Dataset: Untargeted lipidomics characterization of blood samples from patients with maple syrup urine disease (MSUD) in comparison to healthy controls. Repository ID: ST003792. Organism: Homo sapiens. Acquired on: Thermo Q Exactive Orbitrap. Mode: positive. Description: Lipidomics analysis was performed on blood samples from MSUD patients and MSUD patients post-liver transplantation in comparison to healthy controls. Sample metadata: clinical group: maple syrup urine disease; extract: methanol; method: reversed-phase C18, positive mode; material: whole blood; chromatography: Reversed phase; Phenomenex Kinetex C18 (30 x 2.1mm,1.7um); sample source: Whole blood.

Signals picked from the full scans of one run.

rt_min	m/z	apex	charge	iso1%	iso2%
0.29	408.8238	2.4e5	-	-	-
0.29	360.9450	2.4e5	-	-	-
0.29	492.8249	2.3e5	-	-	-
0.29	403.9673	2.3e5	-	-	-
0.29	250.8073	2.3e5	-	-	-
0.29	474.8344	2.1e5	-	-	-
0.29	736.8354	2.0e5	-	-	-
0.29	850.7889	2.0e5	-	-	-
0.29	140.9362	1.9e5	-	-	-
0.29	866.7619	1.9e5	-	-	-
0.29	493.1817	1.9e5	-	-	-
0.29	155.7841	1.9e5	-	-	-
0.29	440.8557	1.9e5	-	-	-
0.29	556.8367	1.8e5	-	-	-
0.29	946.7647	1.8e5	-	-	-
0.29	696.8510	1.8e5	-	-	-
0.29	588.7840	1.7e5	-	-	-
0.29	310.8283	1.7e5	-	-	-
0.29	360.8832	1.7e5	-	-	-
0.29	462.9211	1.6e5	-	-	-
0.29	842.8820	1.6e5	-	-	-
0.29	530.9808	1.5e5	-	-	-
0.29	824.9113	1.4e5	-	-	-
0.29	558.8549	1.4e5	-	-	-
0.29	700.8403	1.4e5	-	-	-
0.29	624.8878	1.3e5	-	-	-
0.29	402.9181	1.3e5	-	-	-
0.29	394.8293	1.1e5	-	-	-
0.31	938.8617	2.4e5	-	-	-
0.31	408.8058	2.2e5	-	-	-
0.31	318.8779	2.0e5	-	-	-
0.31	628.9571	1.5e5	-	-	-
0.31	712.8241	1.5e5	-	-	-
0.31	532.8431	1.4e5	-	-	-
0.31	403.0039	1.4e5	-	-	-
0.31	498.8590	1.2e5	-	-	-
0.34	298.1774	2.3e5	-	-	-
0.34	209.0086	2.0e5	-	-	-
0.34	207.0504	2.0e5	-	-	-
0.34	429.2397	1.1e5	-	-	-
0.34	580.8623	1.0e5	-	-	-
0.36	376.9293	1.6e5	-	-	-
0.36	360.9553	1.4e5	-	-	-
0.36	262.9775	8.1e4	-	-	-
0.38	278.9513	2.4e5	-	-	-
0.38	351.1927	2.1e5	-	-	-
0.38	295.2264	1.1e5	-	-	-
0.38	389.1485	9.2e4	-	-	-
0.38	176.8939	6.2e4	-	-	-
0.38	335.2189	6.1e4	-	-	-
0.38	389.1718	5.1e4	-	-	-
0.38	241.1058	4.4e4	-	-	-
0.40	330.2634	8.9e4	-	-	-
0.40	280.9492	5.9e4	-	-	-
0.40	329.1489	5.3e4	-	-	-
0.40	272.0171	4.4e4	-	-	-
0.40	142.1225	3.0e4	-	-	-
0.42	421.1981	1.9e5	-	-	-
0.42	585.2698	9.1e4	-	-	-
0.42	130.0863	8.7e4	-	-	-
0.42	375.1923	4.8e4	-	-	-
0.42	245.1146	4.1e4	-	-	-
0.42	316.0690	3.5e4	-	-	-
0.42	430.2433	3.2e4	-	-	-
0.44	133.0971	8.1e4	-	-	-
0.44	317.1145	7.5e4	-	-	-
0.44	440.3362	4.2e4	-	-	-
0.44	158.0401	4.1e4	-	-	-
0.44	157.0454	3.1e4	-	-	-
0.44	277.0833	3.1e4	-	-	-
0.44	281.0783	3.0e4	-	-	-
0.44	175.1188	2.8e4	-	-	-
0.44	321.1306	2.6e4	-	-	-
0.46	351.0989	1.4e5	1	20	-
0.46	469.1616	1.0e5	-	-	-
0.46	322.9924	9.1e4	-	-	-
0.46	344.1965	8.6e4	-	-	-
0.46	308.1253	8.2e4	-	-	-
0.46	349.1518	7.0e4	-	-	-
0.46	574.2904	6.3e4	-	-	-
0.46	311.1250	5.6e4	-	-	-
0.46	381.1094	5.5e4	-	-	-
0.46	353.0783	5.4e4	-	-	-
0.46	373.2481	4.4e4	-	-	-
0.46	331.1512	4.2e4	-	-	-
0.46	315.0832	4.1e4	-	-	-
0.46	309.1094	4.0e4	-	-	-
0.46	190.0029	3.8e4	-	-	-
0.46	315.1313	3.3e4	-	-	-
0.46	265.0833	3.0e4	-	-	-
0.46	295.0940	2.4e4	-	-	-
0.46	251.1040	1.8e4	-	-	-
0.48	269.1280	2.0e5	1	19	-
0.48	289.1408	1.5e5	1	14	-
0.48	467.1672	5.1e4	-	-	-
0.48	297.1329	4.8e4	-	-	-
0.48	267.0991	4.6e4	-	-	-
0.48	615.1545	3.8e4	-	-	-
0.48	536.3337	3.7e4	-	-	-
0.48	341.0030	3.5e4	-	-	-
